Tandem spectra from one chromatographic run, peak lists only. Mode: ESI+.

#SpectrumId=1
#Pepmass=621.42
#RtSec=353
ProductMz	abundance
65.41	266
211.03	283
239.13	294
277.18	329
352.83	306
374.15	266
380.80	271
381.84	266
409.16	999
410.17	410
508.80	271
533.78	271
552.10	277
621.42	959
$$$$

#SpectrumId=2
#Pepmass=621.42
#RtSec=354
ProductMz	abundance
132.10	110
146.59	93
168.77	118
253.10	87
275.15	95
337.70	95
369.90	110
387.21	87
409.18	120
422.79	106
538.33	108
543.32	97
619.65	101
621.42	999
$$$$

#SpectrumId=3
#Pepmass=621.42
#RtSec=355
ProductMz	abundance
103.08	295
133.21	259
257.15	295
305.14	229
321.94	253
393.83	229
409.16	337
410.18	205
459.82	325
514.96	235
529.22	247
531.65	289
554.75	277
621.42	999
$$$$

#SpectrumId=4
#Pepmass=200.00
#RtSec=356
ProductMz	abundance
47.89	397
60.64	427
116.94	389
120.95	701
122.95	366
134.95	374
138.72	427
138.95	618
140.95	770
156.97	999
158.97	343
169.08	473
174.97	351
195.91	343
$$$$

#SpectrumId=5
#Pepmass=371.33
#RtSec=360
ProductMz	abundance
119.05	248
134.21	285
145.10	260
180.09	279
211.21	363
239.94	266
268.26	999
269.26	515
271.32	309
308.04	236
323.19	285
354.87	333
354.88	266
366.12	260
$$$$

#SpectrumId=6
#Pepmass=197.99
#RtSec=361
ProductMz	abundance
53.50	463
63.95	398
83.90	398
92.69	455
120.95	430
128.56	520
138.96	609
140.96	772
156.96	999
158.97	772
174.98	707
176.98	804
180.92	414
194.99	495
$$$$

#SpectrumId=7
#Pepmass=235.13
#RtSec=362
ProductMz	abundance
83.69	684
128.89	739
134.99	445
138.82	630
138.96	956
147.44	619
168.93	521
175.94	608
180.92	489
187.05	554
201.44	500
201.89	576
209.87	576
234.94	999
$$$$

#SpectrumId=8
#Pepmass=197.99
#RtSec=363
ProductMz	abundance
104.93	207
120.27	202
120.95	202
121.95	207
138.95	207
138.97	413
139.94	226
145.06	217
147.00	320
155.04	221
156.96	999
158.97	379
174.97	502
176.98	256
$$$$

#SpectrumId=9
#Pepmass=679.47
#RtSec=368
ProductMz	abundance
47.58	313
143.11	260
188.05	213
189.04	239
199.10	308
223.47	271
377.22	218
443.39	351
457.80	266
464.30	244
495.81	345
550.25	260
556.72	218
679.45	999
$$$$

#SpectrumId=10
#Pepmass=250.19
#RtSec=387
ProductMz	abundance
111.04	345
158.92	310
168.93	345
174.98	177
191.94	97
198.93	318
200.42	380
208.95	336
209.95	999
234.96	734
$$$$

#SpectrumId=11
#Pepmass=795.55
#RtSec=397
ProductMz	abundance
216.96	430
297.17	278
380.18	238
409.24	311
554.26	318
606.78	265
634.43	245
635.72	238
647.51	278
657.28	291
686.72	278
770.41	258
795.45	291
795.55	999
$$$$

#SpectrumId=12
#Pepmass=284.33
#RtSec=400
ProductMz	abundance
87.42	342
101.34	171
123.08	342
146.04	450
149.93	468
192.91	279
195.36	468
222.91	306
230.56	450
270.42	495
284.33	999
284.40	135
$$$$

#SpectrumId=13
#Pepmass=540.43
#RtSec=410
ProductMz	abundance
102.09	331
113.93	139
123.11	142
124.12	167
137.13	152
179.18	152
242.93	145
283.26	999
283.41	198
284.26	167
340.32	872
341.31	170
360.88	142
395.24	145
$$$$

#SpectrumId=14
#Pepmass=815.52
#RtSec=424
ProductMz	abundance
96.78	234
160.71	139
214.12	194
226.96	159
258.11	186
331.23	159
360.89	143
419.79	151
513.27	182
539.65	159
568.78	143
595.81	186
732.43	198
815.51	999
$$$$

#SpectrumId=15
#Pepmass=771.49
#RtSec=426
ProductMz	abundance
54.94	141
58.28	119
158.96	117
163.15	119
294.94	111
403.19	160
408.73	138
467.30	122
479.77	136
654.40	122
667.19	109
713.67	106
771.49	999
771.60	160
$$$$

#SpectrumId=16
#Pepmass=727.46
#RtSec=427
ProductMz	abundance
159.97	208
177.11	184
179.11	235
183.10	161
271.15	200
305.17	172
319.00	212
389.27	180
419.23	251
461.35	180
669.53	204
727.46	999
727.54	259
727.74	208
$$$$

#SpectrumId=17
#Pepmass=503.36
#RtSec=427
ProductMz	abundance
127.04	277
155.08	196
235.18	201
306.88	249
324.85	196
370.88	244
372.18	186
374.85	201
392.85	244
405.20	220
443.35	205
501.20	186
503.29	249
503.36	999
$$$$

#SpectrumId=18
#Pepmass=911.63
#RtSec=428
ProductMz	abundance
226.97	285
301.13	298
467.26	223
491.22	192
577.07	267
584.17	273
603.28	217
633.17	329
685.45	205
768.13	304
868.01	192
908.00	242
909.66	205
911.63	999
$$$$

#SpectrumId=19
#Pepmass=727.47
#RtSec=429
ProductMz	abundance
150.13	136
185.07	110
226.96	123
312.15	115
371.16	110
447.23	146
531.79	125
561.79	133
568.79	115
641.33	118
669.99	159
685.41	123
724.47	118
727.46	999
$$$$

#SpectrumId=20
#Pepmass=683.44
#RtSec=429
ProductMz	abundance
67.22	117
145.09	117
155.07	158
158.98	122
262.11	142
282.87	117
303.14	117
319.28	119
333.18	117
366.90	127
405.26	119
450.79	130
551.31	140
683.44	999
$$$$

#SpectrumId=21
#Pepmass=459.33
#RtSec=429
ProductMz	abundance
91.79	234
145.11	317
176.88	214
231.08	303
267.04	207
338.46	317
392.17	269
395.98	234
417.25	207
422.70	303
437.17	269
445.30	262
445.64	207
459.33	999
$$$$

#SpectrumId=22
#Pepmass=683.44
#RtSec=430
ProductMz	abundance
123.05	150
140.09	136
199.09	122
209.32	136
287.16	131
289.22	125
362.93	120
414.79	131
419.23	136
435.23	133
519.72	136
597.33	150
683.05	122
683.44	999
$$$$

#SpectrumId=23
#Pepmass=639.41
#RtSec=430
ProductMz	abundance
142.06	197
182.07	127
223.13	143
275.18	135
301.14	289
302.13	132
309.15	138
335.17	143
388.86	130
482.80	124
620.41	154
637.02	130
639.41	999
639.51	146
$$$$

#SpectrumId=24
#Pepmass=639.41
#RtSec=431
ProductMz	abundance
111.04	140
118.04	133
171.06	125
186.09	117
240.93	127
243.12	117
259.12	203
301.19	148
322.87	117
349.16	120
407.02	148
553.30	190
639.41	999
639.51	120
$$$$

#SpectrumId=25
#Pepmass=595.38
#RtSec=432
ProductMz	abundance
125.45	100
142.06	108
151.04	76
155.07	86
216.10	139
243.11	70
247.10	82
257.13	72
267.13	70
505.06	82
509.27	132
510.27	105
595.38	999
595.54	84
$$$$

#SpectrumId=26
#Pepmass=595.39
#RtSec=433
ProductMz	abundance
52.76	96
107.09	91
140.08	89
199.09	95
235.13	100
243.12	122
244.89	96
259.11	95
325.17	104
331.17	128
424.78	96
464.76	96
585.36	95
595.38	999
$$$$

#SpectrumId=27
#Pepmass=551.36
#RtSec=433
ProductMz	abundance
123.08	122
127.04	115
172.07	119
180.06	132
189.17	139
199.09	158
259.13	127
303.14	156
341.45	117
344.85	166
465.24	122
501.30	178
509.63	141
551.35	999
$$$$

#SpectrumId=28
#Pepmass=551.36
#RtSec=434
ProductMz	abundance
144.99	86
171.06	88
186.08	86
195.10	83
199.09	81
218.10	81
232.09	81
249.14	83
287.14	90
294.41	88
379.24	86
421.23	107
476.29	91
551.36	999
$$$$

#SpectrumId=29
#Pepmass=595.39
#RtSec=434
ProductMz	abundance
155.07	203
184.10	164
185.07	164
301.18	164
312.88	169
331.17	164
351.27	182
402.85	173
426.82	151
576.05	229
590.40	160
592.24	182
593.37	203
595.38	999
$$$$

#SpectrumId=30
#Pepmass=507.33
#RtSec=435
ProductMz	abundance
67.63	142
88.58	142
112.05	212
127.05	136
140.07	158
142.06	158
144.34	155
152.82	152
155.07	168
171.07	133
224.90	158
242.92	142
356.17	155
507.33	999
$$$$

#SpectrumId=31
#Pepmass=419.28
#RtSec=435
ProductMz	abundance
171.06	270
230.92	372
240.92	277
242.09	299
242.92	262
250.83	248
278.35	350
281.10	248
313.12	284
361.27	248
372.26	233
394.87	270
419.27	999
419.32	241
$$$$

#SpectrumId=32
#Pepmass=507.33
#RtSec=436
ProductMz	abundance
88.00	100
127.03	163
142.06	143
156.07	108
171.07	155
216.09	106
222.11	110
243.12	167
287.14	102
389.28	102
421.23	228
461.29	106
505.34	157
507.33	999
$$$$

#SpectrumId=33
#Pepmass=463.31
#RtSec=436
ProductMz	abundance
60.90	142
156.07	250
171.06	128
199.09	161
249.96	150
262.11	133
263.89	122
327.22	155
378.19	130
429.58	130
437.14	144
441.74	122
463.30	999
463.40	128
$$$$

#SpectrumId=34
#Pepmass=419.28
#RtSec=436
ProductMz	abundance
111.00	343
127.03	321
151.08	387
155.07	328
171.06	262
210.09	277
210.40	365
222.90	299
303.19	350
312.10	401
333.16	321
361.27	314
417.31	284
419.27	999
$$$$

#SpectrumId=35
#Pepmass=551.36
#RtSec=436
ProductMz	abundance
50.63	285
97.11	229
121.06	285
135.00	301
155.07	229
171.06	251
247.10	251
271.14	257
287.14	312
293.14	329
357.15	268
511.84	262
549.22	246
551.35	999
$$$$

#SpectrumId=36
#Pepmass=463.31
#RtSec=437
ProductMz	abundance
127.03	82
160.05	86
186.09	137
243.13	89
317.23	94
327.45	91
337.17	97
350.59	81
377.19	178
394.30	92
433.26	84
461.32	77
463.02	89
463.30	999
$$$$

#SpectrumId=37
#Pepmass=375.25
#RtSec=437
ProductMz	abundance
56.21	234
156.40	222
210.01	205
223.26	275
241.04	234
248.09	193
263.12	245
287.15	257
317.73	310
319.19	251
372.29	234
373.22	251
375.25	999
375.30	234
$$$$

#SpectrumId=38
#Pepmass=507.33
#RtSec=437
ProductMz	abundance
109.10	166
112.05	199
155.06	187
216.09	257
262.89	178
274.12	170
301.05	162
342.89	182
381.16	166
420.19	174
443.25	174
474.56	187
475.27	182
507.33	999
$$$$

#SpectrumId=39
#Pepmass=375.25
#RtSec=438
ProductMz	abundance
72.31	191
122.48	229
125.59	200
128.75	187
135.03	204
144.09	250
169.04	229
177.09	196
198.64	175
203.07	187
250.12	166
325.12	233
375.25	999
375.29	196
$$$$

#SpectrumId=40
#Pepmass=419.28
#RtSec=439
ProductMz	abundance
98.12	71
127.84	71
137.03	104
149.95	85
155.07	89
179.14	73
188.38	91
274.28	85
292.12	87
293.17	83
303.54	91
318.64	75
417.27	85
419.28	999
$$$$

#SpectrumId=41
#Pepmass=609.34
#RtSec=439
ProductMz	abundance
123.04	207
140.04	221
140.95	192
158.96	212
233.16	251
261.42	207
286.94	212
307.91	202
324.88	231
375.25	226
496.84	256
606.41	290
609.19	217
609.34	999
$$$$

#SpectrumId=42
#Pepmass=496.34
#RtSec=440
ProductMz	abundance
163.07	345
179.11	331
193.08	288
220.94	282
221.12	317
227.12	331
230.92	338
277.02	296
291.16	288
389.24	324
420.18	310
438.19	302
493.37	331
496.33	999
$$$$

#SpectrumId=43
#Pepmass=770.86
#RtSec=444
ProductMz	abundance
72.73	381
158.96	999
226.95	513
278.90	257
361.29	312
362.93	472
443.31	270
447.34	291
475.88	333
520.27	278
583.14	291
691.72	381
741.45	340
745.53	430
$$$$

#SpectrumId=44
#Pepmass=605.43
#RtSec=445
ProductMz	abundance
158.96	287
179.10	275
181.04	257
257.14	239
302.86	239
351.16	287
359.27	263
371.24	263
390.18	245
416.80	233
461.93	239
492.40	239
603.52	233
605.42	999
$$$$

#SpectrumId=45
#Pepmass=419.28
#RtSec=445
ProductMz	abundance
121.11	610
200.93	898
207.92	762
232.93	406
271.15	999
292.13	914
299.84	711
321.24	457
337.22	660
353.16	677
361.25	677
417.28	660
419.22	576
419.28	982
$$$$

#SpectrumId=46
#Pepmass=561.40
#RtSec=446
ProductMz	abundance
128.96	241
198.00	275
220.94	292
237.11	331
253.11	258
262.90	253
273.11	303
281.91	264
288.92	359
289.18	292
359.20	270
459.24	247
559.37	264
561.40	999
$$$$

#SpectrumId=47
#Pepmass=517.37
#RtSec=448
ProductMz	abundance
107.97	196
167.14	174
192.10	217
222.92	251
244.81	217
263.98	196
267.09	179
390.21	174
420.80	217
423.73	183
429.36	187
451.23	208
517.37	999
517.41	315
$$$$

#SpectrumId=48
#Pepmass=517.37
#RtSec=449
ProductMz	abundance
151.15	277
181.08	215
247.13	248
275.16	192
304.71	254
312.12	220
360.86	209
430.37	243
510.35	322
515.31	265
515.45	372
517.29	248
517.37	999
517.42	226
$$$$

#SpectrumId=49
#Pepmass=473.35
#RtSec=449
ProductMz	abundance
95.08	172
123.12	151
135.00	148
173.13	161
174.13	192
177.10	158
215.13	148
244.17	158
294.89	165
295.15	148
321.12	148
424.82	138
452.83	121
473.34	999
$$$$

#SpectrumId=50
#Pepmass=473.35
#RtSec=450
ProductMz	abundance
145.06	175
149.98	113
182.38	118
235.33	155
251.17	237
347.21	144
351.14	139
398.59	113
420.80	211
424.56	144
428.06	160
429.27	118
447.05	211
473.34	999
$$$$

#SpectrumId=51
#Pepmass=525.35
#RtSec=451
ProductMz	abundance
114.75	125
159.11	125
199.13	129
227.95	153
252.87	153
347.16	139
383.19	139
391.24	143
429.27	171
455.33	139
495.31	143
525.35	999
525.40	164
525.48	167
$$$$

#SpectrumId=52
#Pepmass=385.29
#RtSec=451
ProductMz	abundance
105.23	99
124.81	134
138.04	115
140.96	90
159.11	88
172.95	120
252.87	110
253.14	131
263.15	79
270.48	112
350.28	88
370.22	85
383.28	101
385.29	999
$$$$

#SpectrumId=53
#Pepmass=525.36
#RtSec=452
ProductMz	abundance
115.07	133
184.89	153
189.09	145
226.95	208
251.11	172
270.31	125
334.86	137
340.25	161
347.21	129
355.24	133
426.83	145
522.81	200
525.19	180
525.35	999
$$$$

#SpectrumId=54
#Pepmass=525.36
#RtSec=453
ProductMz	abundance
137.13	148
160.11	165
195.10	158
205.08	151
291.16	135
357.15	141
367.17	121
380.24	131
461.72	182
511.30	141
515.06	118
523.26	128
525.25	114
525.35	999
$$$$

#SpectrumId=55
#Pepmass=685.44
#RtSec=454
ProductMz	abundance
125.05	418
226.95	591
277.14	489
289.14	398
308.19	438
312.88	601
371.19	459
419.32	459
427.27	387
595.39	438
627.50	469
651.03	387
651.91	398
685.44	999
$$$$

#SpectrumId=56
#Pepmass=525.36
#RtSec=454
ProductMz	abundance
82.61	224
135.07	238
184.89	233
195.11	209
222.90	185
240.92	281
278.87	190
314.90	195
346.25	209
362.85	252
441.93	209
446.28	181
522.35	181
525.35	999
$$$$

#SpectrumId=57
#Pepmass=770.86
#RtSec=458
ProductMz	abundance
87.84	325
117.76	312
157.10	393
158.96	493
163.07	269
187.42	356
226.95	999
242.93	325
277.14	300
362.92	412
377.26	287
430.92	368
586.99	337
703.45	275
$$$$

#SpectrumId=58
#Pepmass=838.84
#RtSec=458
ProductMz	abundance
158.96	230
163.11	176
226.95	999
259.71	168
324.20	165
337.86	168
356.21	172
357.15	223
362.93	209
509.78	172
637.27	183
657.02	161
685.35	168
781.71	157
$$$$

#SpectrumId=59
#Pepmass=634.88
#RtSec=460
ProductMz	abundance
158.96	263
226.95	999
228.96	219
255.12	185
275.20	195
277.18	240
278.15	178
284.28	164
355.20	150
375.25	205
391.24	178
434.89	154
605.34	175
611.75	178
$$$$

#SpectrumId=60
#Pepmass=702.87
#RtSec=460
ProductMz	abundance
90.97	272
158.96	292
191.11	232
205.08	228
216.07	232
226.95	999
306.14	232
389.27	232
489.31	232
639.52	297
642.52	223
652.90	307
694.24	228
702.48	287
$$$$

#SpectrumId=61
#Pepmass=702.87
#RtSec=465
ProductMz	abundance
75.70	295
125.34	333
133.99	314
144.76	333
158.93	333
158.96	506
181.08	288
184.07	314
193.07	333
226.95	999
226.98	378
345.16	301
576.35	295
699.96	352
$$$$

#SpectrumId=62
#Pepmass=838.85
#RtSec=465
ProductMz	abundance
182.65	256
189.99	251
226.95	999
233.08	213
273.18	204
284.51	232
294.92	227
330.89	237
362.93	279
429.14	241
430.90	260
497.81	227
699.56	223
775.00	256
$$$$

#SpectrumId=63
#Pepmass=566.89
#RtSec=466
ProductMz	abundance
47.23	208
138.82	203
158.96	999
212.92	218
226.95	475
260.12	198
263.13	198
298.91	188
365.16	242
388.86	193
437.25	272
545.35	307
549.35	198
567.28	292
$$$$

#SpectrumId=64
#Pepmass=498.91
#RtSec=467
ProductMz	abundance
65.33	231
126.30	271
158.97	999
159.97	237
161.10	203
184.89	198
226.95	514
227.96	299
284.89	226
297.68	209
315.26	248
407.23	231
455.32	198
496.34	299
$$$$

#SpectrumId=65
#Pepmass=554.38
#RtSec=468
ProductMz	abundance
103.63	154
162.93	175
211.09	179
244.89	187
263.14	171
267.11	183
371.16	179
385.23	221
400.89	183
464.36	216
471.32	146
537.36	158
551.67	196
554.37	999
$$$$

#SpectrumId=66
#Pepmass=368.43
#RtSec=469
ProductMz	abundance
66.11	198
132.99	159
167.07	169
179.11	141
182.98	131
186.89	117
199.86	138
200.93	176
214.87	145
217.09	120
289.87	113
320.21	155
324.33	198
368.42	999
$$$$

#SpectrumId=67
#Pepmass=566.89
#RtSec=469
ProductMz	abundance
109.57	118
158.96	595
184.89	122
226.95	999
227.95	128
277.15	138
282.28	118
301.14	168
322.23	128
448.29	125
461.42	145
535.29	171
564.32	135
565.32	151
$$$$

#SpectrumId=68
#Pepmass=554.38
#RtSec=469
ProductMz	abundance
90.98	170
99.03	220
222.12	155
226.97	189
230.92	220
240.92	159
363.93	189
433.33	178
509.39	166
530.85	155
533.36	189
552.30	170
554.16	170
554.38	999
$$$$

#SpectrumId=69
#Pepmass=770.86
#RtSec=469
ProductMz	abundance
158.97	555
226.95	999
227.96	338
288.17	231
307.59	235
362.93	391
429.23	186
430.91	209
502.86	186
530.36	182
581.56	182
689.79	191
711.16	258
768.57	182
$$$$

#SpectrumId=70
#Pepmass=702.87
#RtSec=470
ProductMz	abundance
90.98	189
102.83	231
158.97	357
209.11	193
226.95	999
315.19	210
347.19	222
347.29	189
388.75	189
609.80	214
642.45	206
669.99	218
699.77	201
700.52	290
$$$$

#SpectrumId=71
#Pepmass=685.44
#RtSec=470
ProductMz	abundance
163.07	357
237.13	379
259.96	343
279.08	335
321.18	343
329.03	357
331.16	365
374.24	445
380.15	335
443.28	328
662.45	343
683.12	335
685.44	999
685.56	328
$$$$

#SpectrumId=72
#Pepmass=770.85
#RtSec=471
ProductMz	abundance
52.28	260
158.96	250
158.98	225
226.95	999
227.97	274
275.16	230
296.83	245
315.18	225
371.19	304
591.40	225
680.67	279
712.67	245
735.98	284
754.50	225
$$$$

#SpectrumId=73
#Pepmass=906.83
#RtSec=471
ProductMz	abundance
53.71	223
73.97	252
158.96	539
159.97	208
226.95	999
279.09	262
294.94	223
333.28	307
362.92	465
365.13	242
430.91	307
645.34	228
731.47	237
794.71	213
$$$$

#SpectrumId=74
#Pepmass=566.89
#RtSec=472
ProductMz	abundance
49.01	221
158.96	999
159.37	226
165.06	236
226.95	723
228.95	197
271.57	197
296.87	261
334.86	256
422.83	350
449.24	217
532.86	217
563.83	231
564.37	221
$$$$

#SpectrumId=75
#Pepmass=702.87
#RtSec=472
ProductMz	abundance
155.14	206
158.75	215
158.96	542
182.70	255
199.70	202
205.20	211
226.95	999
302.23	278
361.15	220
467.32	211
479.33	229
489.24	215
610.77	229
631.37	211
$$$$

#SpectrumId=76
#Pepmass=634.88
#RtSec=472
ProductMz	abundance
137.52	220
158.96	999
226.95	669
228.98	229
261.15	216
279.15	224
296.99	216
331.21	220
453.85	224
459.30	279
584.38	229
598.39	347
610.23	372
613.02	216
$$$$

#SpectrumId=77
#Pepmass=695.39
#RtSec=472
ProductMz	abundance
68.41	316
124.05	433
158.96	419
220.94	316
269.07	345
273.11	294
288.92	543
375.97	382
435.37	330
570.87	309
627.33	360
627.93	316
693.47	455
695.39	999
$$$$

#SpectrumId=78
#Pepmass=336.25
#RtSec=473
ProductMz	abundance
67.55	122
81.10	120
110.09	148
120.08	122
128.73	124
136.11	146
138.72	131
150.09	229
152.11	418
195.09	180
196.09	122
224.13	999
225.13	201
336.25	214
$$$$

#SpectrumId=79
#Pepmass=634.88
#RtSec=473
ProductMz	abundance
58.39	367
109.10	445
158.96	773
177.88	336
213.34	375
226.95	999
228.94	343
327.19	382
333.19	320
361.28	320
507.34	336
598.40	382
609.82	382
614.40	328
$$$$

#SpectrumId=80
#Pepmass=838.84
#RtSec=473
ProductMz	abundance
150.66	171
158.96	481
173.05	198
173.08	164
182.85	179
189.05	168
203.06	160
226.95	999
362.93	164
381.29	212
430.93	194
517.38	198
584.75	179
611.78	179
$$$$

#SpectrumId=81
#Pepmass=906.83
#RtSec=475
ProductMz	abundance
117.27	176
135.00	176
163.03	192
226.95	999
362.92	419
371.17	192
430.93	231
592.85	200
620.40	212
631.29	192
631.80	204
636.79	243
684.47	184
702.87	227
$$$$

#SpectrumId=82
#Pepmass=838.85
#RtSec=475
ProductMz	abundance
69.03	193
120.48	179
135.00	175
158.96	179
226.95	999
226.99	251
227.95	190
362.93	394
430.90	306
439.15	262
523.87	171
659.28	394
699.86	197
794.19	171
$$$$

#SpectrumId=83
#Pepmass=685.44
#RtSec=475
ProductMz	abundance
163.08	302
195.13	219
272.12	215
365.18	228
367.10	232
401.51	219
420.91	245
455.30	254
628.42	259
640.48	250
660.23	223
667.77	241
685.44	999
685.54	381
$$$$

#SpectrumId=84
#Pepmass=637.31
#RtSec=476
ProductMz	abundance
147.12	344
163.01	225
226.95	229
239.04	171
337.02	999
338.02	239
393.09	815
394.08	229
469.12	173
525.18	635
581.24	686
582.25	406
583.25	249
637.31	193
$$$$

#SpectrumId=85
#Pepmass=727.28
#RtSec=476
ProductMz	abundance
319.05	67
323.87	77
372.24	66
391.17	74
397.11	72
501.43	70
502.62	76
659.29	999
659.46	88
660.29	568
660.42	95
661.28	190
725.47	76
725.58	80
$$$$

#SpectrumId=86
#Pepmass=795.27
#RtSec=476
ProductMz	abundance
45.14	93
157.12	85
206.03	109
252.88	110
630.03	86
659.29	999
660.18	95
660.29	271
662.30	85
728.27	86
793.57	85
795.21	105
795.52	100
795.56	85
$$$$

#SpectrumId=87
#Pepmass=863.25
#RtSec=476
ProductMz	abundance
75.88	262
112.55	186
137.39	213
158.96	710
159.97	235
170.01	253
226.95	999
370.82	204
390.83	195
538.72	213
642.78	209
659.29	870
663.48	186
735.60	213
$$$$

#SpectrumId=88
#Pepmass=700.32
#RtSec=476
ProductMz	abundance
158.96	36
226.95	47
391.15	32
659.29	999
660.29	321
661.29	115
662.30	22
677.31	59
$$$$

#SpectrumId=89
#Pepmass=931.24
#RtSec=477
ProductMz	abundance
142.21	285
158.96	849
204.20	251
226.95	874
252.87	661
284.96	227
293.22	251
295.19	246
439.15	232
521.76	236
659.29	999
661.31	415
662.32	265
727.27	338
$$$$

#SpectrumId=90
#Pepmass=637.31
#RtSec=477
ProductMz	abundance
147.12	337
147.14	299
159.08	270
163.01	329
226.95	382
239.04	278
337.02	999
338.03	262
393.09	999
469.12	366
525.18	799
526.19	270
581.24	961
582.24	478
$$$$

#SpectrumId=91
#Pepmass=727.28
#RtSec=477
ProductMz	abundance
184.89	133
247.06	133
352.10	146
367.34	131
387.82	152
390.85	131
452.46	133
615.41	131
644.50	131
659.29	999
660.29	667
660.51	136
685.42	180
686.44	275
$$$$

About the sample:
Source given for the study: Actinomyces
Mass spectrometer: maXis
Data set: ICBG Stuffs Upload
Keywords: proteomics
Accession: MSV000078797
